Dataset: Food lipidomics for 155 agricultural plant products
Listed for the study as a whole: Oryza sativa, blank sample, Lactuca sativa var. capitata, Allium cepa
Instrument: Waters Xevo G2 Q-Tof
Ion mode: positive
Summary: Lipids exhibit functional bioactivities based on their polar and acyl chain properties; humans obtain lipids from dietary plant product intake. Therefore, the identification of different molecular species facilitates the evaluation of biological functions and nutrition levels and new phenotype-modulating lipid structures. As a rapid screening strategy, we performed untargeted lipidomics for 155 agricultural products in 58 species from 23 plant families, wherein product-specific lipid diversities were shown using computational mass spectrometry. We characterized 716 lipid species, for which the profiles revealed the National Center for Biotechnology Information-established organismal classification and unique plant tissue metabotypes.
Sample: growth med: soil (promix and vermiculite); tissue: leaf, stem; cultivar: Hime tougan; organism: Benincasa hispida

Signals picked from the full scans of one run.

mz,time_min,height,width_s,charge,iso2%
874.7776,8.79,6.6e2,3,-,-
151.1244,8.79,6.2e2,3,-,-
678.6223,8.79,5.1e2,6,-,-
940.8275,8.79,4.1e2,5,-,-
715.5133,8.79,3.9e2,11,-,-
733.6377,8.79,3.9e2,2,-,-
779.7234,8.79,3.8e2,3,-,-
738.7310,8.80,9.7e2,4,-,-
992.8708,8.80,7.6e2,2,-,-
780.5478,8.80,5.8e2,8,-,-
873.5804,8.80,4.9e2,2,-,-
142.1232,8.80,4.9e2,6,-,-
450.3512,8.80,4.6e2,3,-,-
338.3403,8.80,3.6e2,6,-,-
199.1715,8.80,3.6e2,12,-,-
1035.8760,8.80,3.4e2,3,-,-
1005.8315,8.80,1.2e3,2,-,-
1022.8948,8.80,9.4e2,4,-,-
712.4823,8.80,7.5e2,6,1,-
1279.3397,8.80,7.0e2,2,-,-
674.5996,8.80,6.5e2,2,-,-
678.5991,8.80,4.9e2,4,-,-
695.4559,8.80,4.7e2,3,-,-
871.5591,8.80,1.3e3,3,-,-
866.8083,8.80,1.0e3,4,-,-
732.6641,8.80,9.6e2,4,1,-
1007.8574,8.80,6.9e2,2,-,-
1276.3459,8.80,6.6e2,5,-,-
692.6307,8.80,6.3e2,2,-,-
129.1005,8.80,5.6e2,2,-,-
994.8619,8.80,4.6e2,3,-,-
782.5614,8.80,4.5e2,2,-,-
680.6182,8.80,3.6e2,2,-,-
967.8417,8.81,1.3e3,7,-,-
714.5054,8.81,8.3e2,3,-,-
865.7912,8.81,7.8e2,3,-,-
1022.8593,8.81,6.8e2,2,-,-
750.7188,8.81,6.5e2,8,-,-
1280.3668,8.81,5.3e2,3,-,-
301.2165,8.81,4.4e2,5,-,-
1008.8739,8.81,3.8e2,2,-,-
251.1850,8.81,3.5e2,7,-,-
867.8272,8.81,3.5e2,2,-,-
717.4493,8.81,3.4e2,5,-,-
1277.3541,8.81,1.4e3,3,1,-
721.6993,8.81,9.3e2,4,-,-
852.7964,8.81,8.6e2,2,-,-
747.6024,8.81,7.6e2,5,1,-
190.9594,8.81,6.8e2,5,-,-
943.8722,8.81,5.9e2,2,-,-
719.6488,8.81,5.5e2,3,-,-
1007.8370,8.81,5.2e2,4,-,-
879.8399,8.81,4.9e2,3,-,-
155.1127,8.81,4.7e2,3,-,-
691.5020,8.81,4.0e2,3,-,-
954.8478,8.81,4.0e2,3,-,-
764.7661,8.82,9.3e2,2,-,-
955.8351,8.82,5.1e2,4,-,-
129.1044,8.82,4.4e2,3,-,-
748.6763,8.82,3.3e2,3,-,-
690.5100,8.82,1.3e3,5,-,-
151.1208,8.82,6.9e2,3,-,-
674.5887,8.82,4.7e2,4,-,-
199.1631,8.82,4.5e2,2,-,-
969.8477,8.82,4.4e2,3,-,-
971.8907,8.82,4.2e2,3,-,-
855.7251,8.82,3.4e2,5,-,-
930.8562,8.82,3.2e2,3,-,-
1005.8343,8.83,1.7e3,4,-,-
872.5731,8.83,1.2e3,14,-,-
1281.3540,8.83,4.8e2,5,-,-
794.7837,8.83,4.4e2,3,-,-
717.5216,8.83,4.0e2,3,-,-
170.1292,8.84,1.3e3,37,1,-
994.8462,8.84,5.5e2,3,1,55
758.5693,8.84,5.5e2,3,1,68
679.6190,8.84,5.4e2,6,-,-
992.8361,8.84,5.3e2,5,-,-
780.8123,8.84,4.4e2,3,-,-
894.8293,8.84,4.1e2,1,-,-
823.8049,8.84,4.0e2,2,-,-
968.8063,8.84,3.6e2,2,-,-
781.5394,8.84,3.4e2,2,-,-
1034.8698,8.84,3.3e2,3,-,-
786.5907,8.84,3.2e2,2,-,-
673.5898,8.84,1.2e3,6,-,-
891.8144,8.84,9.4e2,8,-,-
928.8250,8.84,8.7e2,3,-,-
780.7555,8.84,6.8e2,3,-,-
1024.9138,8.84,6.0e2,3,-,-
782.5871,8.84,5.0e2,2,-,-
720.6489,8.84,4.4e2,3,-,-
914.8143,8.84,4.2e2,7,-,-
691.5173,8.84,3.8e2,6,-,-
1006.8456,8.85,1.5e3,8,-,-
1276.3662,8.85,9.5e2,4,-,-
537.4313,8.85,9.3e2,4,-,-
928.8109,8.85,8.7e2,3,-,-
712.5054,8.85,6.5e2,5,-,-
920.8120,8.85,5.8e2,3,-,-
1004.8838,8.85,4.8e2,4,-,-
865.8085,8.85,3.5e2,2,-,-
749.6068,8.85,3.2e2,3,-,-
892.8233,8.85,1.3e3,5,1,-
822.8324,8.85,1.0e3,2,-,-
719.6378,8.85,5.6e2,2,-,-
874.8041,8.85,4.2e2,2,-,-
693.4447,8.85,3.3e2,4,-,-
1008.8733,8.86,4.1e2,2,-,-
750.6314,8.86,3.9e2,4,-,-
765.7598,8.86,1.3e3,5,1,-
718.6555,8.86,1.2e3,3,-,-
714.5178,8.86,7.2e2,2,-,-
992.8589,8.86,6.1e2,2,-,-
1063.9120,8.86,5.6e2,3,-,-
674.6002,8.86,5.4e2,2,-,-
741.6901,8.86,5.3e2,6,-,-
969.8621,8.86,4.1e2,2,-,-
782.5483,8.86,3.9e2,6,-,-
751.7252,8.86,3.5e2,2,-,-
217.1095,8.86,3.4e2,1,-,-
156.1378,8.86,3.2e2,2,-,-
688.4927,8.87,1.3e3,13,1,-
808.8133,8.87,1.0e3,3,-,-
782.7808,8.87,6.9e2,1,-,-
1064.9244,8.87,6.7e2,5,1,-
1007.8698,8.87,6.6e2,4,-,-
742.7011,8.87,5.9e2,4,1,-
757.5485,8.87,3.6e2,4,-,-
841.7593,8.87,3.4e2,1,-,-
137.1097,8.87,3.3e2,2,-,-
735.7539,8.87,1.2e3,4,1,-
950.8271,8.87,3.9e2,2,-,-
679.6086,8.87,3.5e2,4,-,-
690.6158,8.88,1.8e3,2,-,-
688.4819,8.88,9.2e2,4,-,-
702.6741,8.88,3.7e2,3,-,-
839.7814,8.88,3.3e2,6,-,-
749.6223,8.88,3.3e2,2,-,-
894.5397,8.88,8.7e2,10,-,-
893.7975,8.88,8.1e2,4,-,-
808.8035,8.88,7.7e2,5,-,-
479.4800,8.88,7.4e2,4,-,-
968.8819,8.88,4.8e2,4,-,-
695.4606,8.88,4.2e2,3,-,-
480.4787,8.88,3.9e2,2,-,-
821.8113,8.89,1.3e3,6,-,-
854.7696,8.89,5.2e2,4,1,-
395.3589,8.89,5.0e2,6,-,-
137.1068,8.89,3.5e2,9,-,-
149.0238,8.90,8.4e2,34,-,-
881.6133,8.90,5.1e2,5,-,-
785.7236,8.90,4.6e2,7,-,-
879.6018,8.90,4.1e2,4,-,-
897.7447,8.90,4.1e2,7,-,-
906.8236,8.90,4.0e2,6,-,-
892.5376,8.90,3.3e2,4,-,-
714.5017,8.91,7.6e2,2,-,-
920.8493,8.91,6.0e2,6,-,-
786.7293,8.91,4.0e2,6,-,-
562.5284,8.91,3.9e2,8,-,-
545.5140,8.92,1.5e3,6,-,-
759.5676,8.92,6.5e2,14,-,-
896.8518,8.92,5.1e2,5,-,-
890.7993,8.92,3.8e2,5,-,-
818.7753,8.92,3.8e2,5,-,-
893.5334,8.93,9.9e2,5,-,-
190.9576,8.93,7.2e2,16,-,-
946.8395,8.93,7.0e2,10,-,-
758.5707,8.93,6.2e2,6,-,-
427.3778,8.93,5.5e2,13,-,-
139.1219,8.93,5.2e2,8,-,-
907.5202,8.93,5.1e2,6,-,-
882.6216,8.93,4.1e2,2,-,-
750.7505,8.93,3.9e2,6,-,-
710.4706,8.93,3.5e2,6,-,-
170.1239,8.94,8.3e2,4,-,-
919.8167,8.94,5.9e2,7,-,-
171.1500,8.94,4.8e2,6,-,-
634.6481,8.94,4.4e2,3,-,-
882.7497,8.94,3.7e2,5,-,-
423.3877,8.95,1.3e3,7,-,-
698.6786,8.95,1.1e3,5,-,-
758.5578,8.95,7.7e2,11,-,-
879.8295,8.95,5.3e2,9,-,-
716.5423,8.95,3.1e2,5,-,-
690.5075,8.96,9.5e2,17,-,-
183.1531,8.96,7.0e2,4,-,-
279.2335,8.96,5.2e2,5,-,-
733.6666,8.96,4.8e2,7,-,-
207.1577,8.96,4.6e2,11,-,-
199.1724,8.96,4.4e2,9,-,-
947.8595,8.96,3.4e2,6,-,-
747.6893,8.96,3.2e2,7,-,-
423.4026,8.98,1.8e3,7,1,-
395.3646,8.98,1.1e3,11,-,-
734.6658,8.98,1.0e3,7,-,-
677.6066,8.98,7.4e2,5,-,-
714.5053,8.98,7.3e2,10,-,-
908.7826,8.98,6.4e2,6,-,-
